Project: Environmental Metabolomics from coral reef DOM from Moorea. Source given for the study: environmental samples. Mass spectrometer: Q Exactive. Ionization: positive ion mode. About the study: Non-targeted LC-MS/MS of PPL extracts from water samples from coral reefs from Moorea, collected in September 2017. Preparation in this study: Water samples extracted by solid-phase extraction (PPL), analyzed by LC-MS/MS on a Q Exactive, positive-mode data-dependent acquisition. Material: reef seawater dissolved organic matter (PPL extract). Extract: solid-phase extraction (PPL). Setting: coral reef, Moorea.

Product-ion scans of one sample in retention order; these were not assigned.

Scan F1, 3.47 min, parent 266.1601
m/z 89.0599|5; 99.0442|100; 117.0548|13; 161.0811|13; 230.1177|6; 248.1282|16; 249.1336|24

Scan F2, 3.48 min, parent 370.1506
m/z 87.0444|16; 99.0442|18; 101.0600|14; 181.0498|35; 213.0750|14; 289.1055|20; 292.1183|15; 307.1180|21; 317.1015|27; 317.1377|19; 320.1134|17; 334.1290|18; 335.1129|50; 335.1494|23; 352.1398|29; 353.1228|45; 353.1612|16; 370.1484|100

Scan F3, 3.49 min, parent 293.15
m/z 127.0389|2; 159.1172|2; 229.1366|3; 231.1508|2; 233.1288|2; 247.1040|2; 247.1449|19; 248.1287|3; 249.1606|3; 257.1306|3; 261.1236|6; 275.1042|2; 275.1393|50; 276.1238|3; 293.1501|100

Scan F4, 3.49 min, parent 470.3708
m/z 100.1123|25; 111.0442|3; 182.1538|5; 209.1653|14; 210.1492|18; 226.1923|3; 227.1761|6; 244.2021|6; 326.2815|4; 343.3079|6; 389.1231|3; 417.1187|3; 435.1254|7; 435.3309|2; 452.3590|3; 453.1371|4; 453.3437|10; 470.3707|100

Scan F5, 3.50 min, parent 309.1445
m/z 124.0760|8; 157.1021|7; 159.0810|7; 164.0708|11; 203.1063|11; 204.1021|9; 217.1196|7; 245.1194|8; 246.1130|9; 249.1238|13; 263.1367|10; 264.1229|18; 277.1186|48; 291.0950|9; 291.1338|43; 291.1699|8; 292.1175|37; 309.1447|100

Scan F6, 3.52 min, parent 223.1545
m/z 89.0599|100; 117.0911|94; 133.0861|33; 135.1016|3; 161.1173|4; 177.0910|4; 177.1132|4; 223.1510|17

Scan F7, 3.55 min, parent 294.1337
m/z 202.1221|4; 216.1020|3; 230.1177|19; 248.1281|12; 258.1118|5; 262.1054|4; 276.1227|100; 294.1334|84

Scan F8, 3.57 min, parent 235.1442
m/z 146.0842|4; 175.1239|5; 203.1181|100; 217.1344|18; 235.1450|53

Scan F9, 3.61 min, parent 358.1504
m/z 100.1121|26; 123.1043|25; 189.0916|23; 217.0865|20; 231.1020|27; 245.0809|20; 249.1129|23; 259.0968|29; 259.1344|20; 263.0907|22; 277.1082|62; 295.1191|41; 305.1032|53; 305.1391|26; 308.1114|21; 323.1143|100; 323.1500|31; 341.1225|78

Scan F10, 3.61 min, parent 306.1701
m/z 96.0809|8; 143.0857|2; 191.0712|1; 205.0866|3; 214.0863|2; 228.1388|6; 253.1079|1; 256.1336|8; 260.1294|1; 260.1652|4; 262.1800|3; 271.1185|2; 274.0353|3; 274.1077|2; 274.1447|14; 288.1257|2; 288.1595|14; 306.1692|100

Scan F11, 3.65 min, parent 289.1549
m/z 229.1340|10; 257.1287|100; 289.1572|35

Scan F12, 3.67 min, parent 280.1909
m/z 188.1073|1; 202.0867|1; 206.1180|1; 220.0973|1; 220.1347|1; 230.1176|1; 234.1123|1; 234.1503|1; 234.1857|6; 248.0918|3; 248.1285|3; 262.1081|3; 262.1445|6; 262.1832|2; 280.1912|100

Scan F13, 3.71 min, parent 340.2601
m/z 96.0809|20; 113.1074|10; 114.0915|22; 209.1652|49; 226.1918|6; 227.1758|21; 322.2492|100; 340.2597|89

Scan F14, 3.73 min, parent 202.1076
m/z 96.0445|13; 100.0394|19; 100.0758|10; 114.0551|12; 128.0708|26; 142.0502|5; 142.0865|100; 156.0657|10; 160.0971|67; 170.0814|30; 202.1076|10

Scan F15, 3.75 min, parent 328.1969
m/z 89.0599|26; 117.0547|100; 133.0861|15; 161.0811|8; 177.1124|6; 311.1701|17

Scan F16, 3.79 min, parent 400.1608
m/z 87.0444|21; 99.0442|100; 117.0548|25; 205.1070|46; 237.1336|89; 273.1126|22; 291.1232|17; 301.1071|27; 301.1437|26; 305.1022|17; 319.1178|41; 337.1290|26; 347.1128|42; 347.1499|24; 365.1239|76; 365.1615|17; 383.1327|38; 400.1601|21

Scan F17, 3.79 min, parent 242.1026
m/z 122.0602|4; 136.0758|5; 150.0552|4; 164.0707|8; 168.0654|3; 182.0815|22; 192.0658|22; 210.0765|100; 224.0919|3; 242.1023|6

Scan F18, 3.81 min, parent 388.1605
m/z 87.0443|61; 89.0599|43; 117.0547|86; 133.0861|30; 201.0910|23; 247.0969|31; 261.1126|32; 275.0920|33; 289.1075|46; 293.1024|35; 307.1180|64; 317.1020|26; 321.0971|23; 325.1286|38; 335.1129|64; 335.1503|33; 353.1242|100; 371.1338|50

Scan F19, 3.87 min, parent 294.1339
m/z 153.0547|5; 174.0911|7; 188.0706|9; 188.1080|6; 202.0872|7; 213.0764|7; 216.1023|10; 230.0460|6; 230.0826|7; 234.1126|13; 244.0982|6; 248.1277|14; 262.1073|91; 276.0893|6; 276.1240|44; 276.1598|12; 276.1951|7; 294.1343|100

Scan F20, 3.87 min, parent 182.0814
m/z 91.0543|3; 93.0701|4; 94.0653|8; 108.0809|33; 122.0602|56; 126.0914|3; 136.0759|100; 154.0865|89; 164.0708|19; 182.0814|66

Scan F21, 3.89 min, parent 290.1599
m/z 101.0599|18; 109.0650|18; 111.0442|14; 121.1012|10; 123.0805|8; 123.1169|4; 127.0756|29; 139.1119|14; 157.1227|5; 167.1069|16; 169.0862|100; 181.1225|4; 185.1175|14; 209.1178|5; 227.1282|33; 237.1129|4; 255.1233|8; 273.1335|17

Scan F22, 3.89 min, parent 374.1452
m/z 95.0161|47; 145.0682|100; 147.0471|45; 189.0934|45; 233.1179|33; 247.0966|33; 275.1273|38; 282.0982|36; 293.1022|71; 293.1383|35; 303.1221|34; 311.1127|64; 321.0971|51; 321.1342|66; 321.1732|29; 339.1076|99; 339.1445|59; 357.1161|48

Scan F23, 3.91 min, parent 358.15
m/z 87.0443|27; 89.0599|36; 103.0755|43; 117.0548|54; 133.0858|20; 189.0911|19; 217.0866|22; 231.1021|21; 249.1128|22; 259.0967|23; 263.0920|20; 277.1078|48; 295.1170|45; 305.1023|43; 305.1384|25; 323.1131|100; 323.1497|34; 341.1244|51

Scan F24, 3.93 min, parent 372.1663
m/z 89.0599|32; 203.1066|26; 210.1488|22; 231.1019|29; 245.1174|30; 263.1264|24; 273.1122|33; 277.1073|26; 291.1229|54; 301.1071|32; 309.0967|26; 309.1339|48; 319.1177|64; 319.1546|32; 337.0916|31; 337.1286|100; 354.1575|22; 355.1395|66

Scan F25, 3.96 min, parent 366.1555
m/z 260.0920|44; 260.1291|3; 274.1078|23; 288.1243|5; 302.1025|100; 302.1399|6; 306.1336|4; 316.1168|6; 320.1514|6; 330.1358|5; 331.1197|5; 334.1286|29; 348.1093|5; 348.1477|12; 348.1821|4; 348.2193|4; 349.1334|11; 366.1558|81

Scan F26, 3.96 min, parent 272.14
m/z 148.0759|13; 177.0918|6; 191.0685|7; 191.1079|7; 195.1027|6; 208.0928|21; 209.0822|6; 210.1102|8; 212.0936|6; 219.1022|8; 224.0886|6; 225.0960|17; 237.1128|19; 240.0904|7; 240.1192|100; 254.1056|6; 254.1407|7; 255.1227|10

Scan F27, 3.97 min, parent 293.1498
m/z 99.0443|3; 122.0602|13; 124.0759|30; 136.0759|4; 143.0708|3; 159.1171|3; 163.1120|3; 165.0912|3; 173.0960|3; 187.1119|3; 204.1383|3; 230.1179|3; 247.1436|3; 248.1284|7; 261.1241|3; 275.1389|9; 276.1220|4; 293.1500|100

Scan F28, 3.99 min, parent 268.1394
m/z 117.0547|100; 127.0754|73; 233.1386|22

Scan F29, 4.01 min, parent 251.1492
m/z 83.0494|6; 101.0599|6; 117.0548|15; 127.0755|100; 233.1385|9; 233.1650|13

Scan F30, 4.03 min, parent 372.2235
m/z 89.0599|28; 117.0547|100; 133.0861|22; 161.0811|10; 177.1124|5; 355.1971|10

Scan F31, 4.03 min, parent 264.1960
m/z 79.0544|1; 93.0702|1; 98.0966|8; 107.0857|8; 121.1014|24; 123.1171|4; 124.1123|12; 125.0963|1; 149.0964|7; 167.1070|7; 218.1185|1; 220.2065|3; 232.0602|2; 232.0974|1; 246.1116|1; 246.1853|1; 264.1961|100

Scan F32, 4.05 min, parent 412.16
m/z 257.1177|26; 285.1130|39; 303.1238|26; 313.1067|33; 313.1441|29; 331.1182|54; 331.1536|29; 341.1398|27; 349.1297|46; 359.1111|47; 359.1534|45; 376.1433|25; 377.1195|100; 377.1682|59; 380.1343|27; 394.1532|42; 395.1318|79; 395.1761|22

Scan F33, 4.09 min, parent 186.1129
m/z 81.0702|13; 109.0650|100; 111.0442|8; 123.0806|20; 169.0862|20

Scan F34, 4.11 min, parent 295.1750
m/z 83.0494|5; 89.0599|100; 101.0599|12; 127.0755|50; 133.0861|37; 177.1125|19; 277.1654|15

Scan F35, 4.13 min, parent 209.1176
m/z 107.0493|3; 121.1013|15; 131.0857|4; 135.0806|3; 149.0964|100; 163.1118|3; 167.1069|33; 173.0963|4; 191.1067|43

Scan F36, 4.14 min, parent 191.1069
m/z 85.0650|6; 91.0543|5; 93.0701|7; 99.0807|7; 105.0701|9; 107.0492|6; 117.0700|5; 121.0651|7; 121.1014|32; 127.1121|7; 131.0856|15; 135.0808|8; 145.1015|15; 149.0964|100; 163.0751|5; 163.1122|9; 173.0962|14; 191.1065|29

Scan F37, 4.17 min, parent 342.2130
m/z 87.0442|32; 89.0599|21; 99.0442|100; 117.0547|13; 131.0704|18; 133.0861|12; 161.0811|5; 175.0967|4; 177.1124|3; 205.1072|4; 293.1595|4; 325.1861|13

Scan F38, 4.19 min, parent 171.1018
m/z 83.0858|26; 89.0711|5; 93.0700|28; 107.0857|28; 111.0806|100; 125.0963|71; 153.0912|19

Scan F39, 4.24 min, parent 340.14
m/z 85.0650|11; 162.0917|18; 166.1227|9; 206.0816|32; 248.0921|68; 262.1060|15; 266.1026|100; 280.1170|16; 290.1029|15; 294.1346|11; 305.1023|12; 305.1395|15; 308.1128|41; 322.1298|20; 322.1669|10; 323.1137|13; 323.1525|15; 340.1400|51

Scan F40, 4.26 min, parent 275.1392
m/z 122.0602|23; 130.0867|5; 133.1013|6; 136.0759|6; 159.1171|11; 161.0962|12; 172.1124|10; 187.1120|10; 188.1073|12; 190.1235|7; 201.0770|5; 202.1229|7; 204.1389|21; 229.1369|9; 230.1181|44; 232.1336|11; 257.1293|7; 275.1403|100

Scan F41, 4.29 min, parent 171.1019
m/z 83.0858|65; 89.0711|8; 93.0701|30; 107.0857|33; 111.0806|100; 125.0963|89; 153.0913|19

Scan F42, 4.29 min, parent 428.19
m/z 169.0496|37; 287.1280|33; 301.1107|32; 301.1397|34; 315.1231|36; 329.1024|32; 329.1391|56; 333.1345|34; 347.1128|55; 347.1503|53; 357.1349|36; 365.1213|54; 375.1069|60; 375.1454|76; 393.1176|100; 393.1566|88; 411.1285|50; 411.1679|37

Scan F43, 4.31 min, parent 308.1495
m/z 202.1229|4; 230.1180|27; 258.1128|6; 262.1443|11; 276.1233|14; 290.1390|100; 308.1496|75

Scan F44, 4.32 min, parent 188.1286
m/z 83.0859|29; 93.0701|13; 107.0858|12; 110.0685|4; 111.0807|89; 114.1279|7; 125.0964|100; 128.0708|5; 128.1073|29; 138.0632|4; 142.0953|5; 153.0914|51; 156.1023|35; 171.1020|21

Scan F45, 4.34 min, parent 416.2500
m/z 89.0599|35; 117.0549|100; 133.0862|26; 161.0813|11; 177.1126|8; 399.2216|9

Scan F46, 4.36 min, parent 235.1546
m/z 79.0546|36; 81.0702|18; 85.0651|24; 93.0701|23; 97.0287|33; 99.0806|10; 103.0392|10; 105.0701|14; 107.0858|100; 121.1014|95; 125.0963|19; 127.0756|26; 129.0549|13; 131.0857|13; 149.0965|67; 167.1071|16; 181.1225|10; 199.1330|8

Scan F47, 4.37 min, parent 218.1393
m/z 95.0857|9; 97.0650|25; 113.0963|11; 115.0756|7; 143.0707|6; 151.0758|3; 155.1070|100; 169.0864|4; 201.1126|16

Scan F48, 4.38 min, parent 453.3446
m/z 96.0810|10; 113.1075|6; 114.0916|30; 209.1654|35; 226.1920|10; 227.1761|5; 228.1599|9; 321.2651|2; 322.2494|36; 339.2758|3; 340.2602|5; 435.3340|68; 453.3446|100

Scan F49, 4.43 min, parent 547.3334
m/z 87.0443|11; 89.0599|100; 131.0706|3; 133.0862|59; 177.1126|13

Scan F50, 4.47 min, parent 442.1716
m/z 255.1024|25; 315.1236|31; 329.1022|29; 329.1396|25; 333.1335|25; 343.1211|34; 343.1519|31; 347.1121|33; 361.1290|65; 361.1671|24; 375.1038|25; 379.1390|55; 389.1180|49; 389.1675|42; 407.1305|100; 407.1745|32; 410.1435|28; 425.1407|56

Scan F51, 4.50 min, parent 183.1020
m/z 81.0702|8; 95.0494|8; 95.0857|28; 105.0701|8; 109.0651|22; 109.1015|8; 111.0443|45; 113.0600|10; 113.9640|14; 119.0857|9; 123.0807|82; 125.0600|100; 137.0964|32; 141.0911|12; 147.0807|17; 151.0757|8; 165.0914|41; 183.1022|75

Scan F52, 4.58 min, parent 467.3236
m/z 93.0700|96; 95.0857|81; 105.0702|92; 107.0859|84; 119.0857|93; 121.1016|92; 131.0856|81; 133.1016|100; 145.1013|89; 147.1175|99; 157.1023|69; 159.1171|95; 161.1335|71; 171.1179|67; 173.1333|83; 199.1488|84; 309.2083|70; 447.3478|91

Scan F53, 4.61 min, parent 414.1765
m/z 99.0443|20; 227.1069|22; 245.1172|24; 273.1126|30; 287.1283|32; 301.1078|26; 305.1387|20; 315.1230|40; 315.1600|26; 319.1185|32; 333.1339|61; 347.1132|26; 351.1452|49; 361.1289|63; 361.1667|23; 365.1220|21; 379.1385|100; 397.1490|52

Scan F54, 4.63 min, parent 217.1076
m/z 83.0494|15; 85.0652|4; 89.0599|11; 101.0599|13; 111.0443|71; 121.0651|5; 125.0600|3; 127.0756|5; 129.0549|17; 155.0706|100; 157.1024|3; 167.0706|5; 171.1171|3; 173.0813|93; 199.0967|12; 217.1073|78

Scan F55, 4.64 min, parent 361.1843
m/z 95.0496|4; 105.0702|5; 121.0652|4; 129.0186|4; 161.0964|3; 163.0760|4; 167.0713|3; 185.0813|4; 213.1290|3; 261.1312|4; 280.1278|3; 315.1260|4; 315.1618|3; 326.1332|5; 329.1477|6; 343.1224|6; 343.1577|5; 361.1830|100

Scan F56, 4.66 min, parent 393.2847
m/z 157.1011|44; 197.1327|44; 223.1130|40; 227.1075|43; 241.1240|45; 255.1030|39; 269.1185|56; 283.1337|61; 287.1292|39; 301.1458|37; 311.1283|50; 315.1215|46; 329.1400|58; 333.1389|38; 347.1518|58; 357.1338|55; 361.1387|68; 375.1450|100

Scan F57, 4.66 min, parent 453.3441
m/z 83.0858|2; 100.1123|26; 111.0443|2; 127.0868|2; 128.0708|3; 139.0868|3; 140.0708|2; 182.1544|8; 209.1653|27; 210.1493|24; 226.1918|10; 227.1760|2; 228.1596|2; 326.2806|5; 336.2286|9; 417.3231|2; 435.3339|32; 453.3445|100

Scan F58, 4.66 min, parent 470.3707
m/z 100.1123|13; 182.1543|4; 209.1653|17; 210.1493|15; 226.1918|6; 326.2804|4; 336.2286|7; 435.3338|27; 453.3445|100

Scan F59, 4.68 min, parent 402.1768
m/z 215.1074|26; 243.1016|25; 261.1124|36; 271.0968|24; 275.1281|32; 289.1074|37; 303.1227|38; 307.1180|45; 317.1027|26; 321.1339|73; 325.1291|25; 331.1177|27; 335.1134|34; 339.1447|40; 349.1284|67; 353.1245|26; 367.1394|100; 385.1500|39

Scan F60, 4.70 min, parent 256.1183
m/z 122.0602|3; 136.0759|5; 164.0708|11; 192.0658|35; 196.0971|21; 224.0923|100; 238.1440|7; 256.1183|7
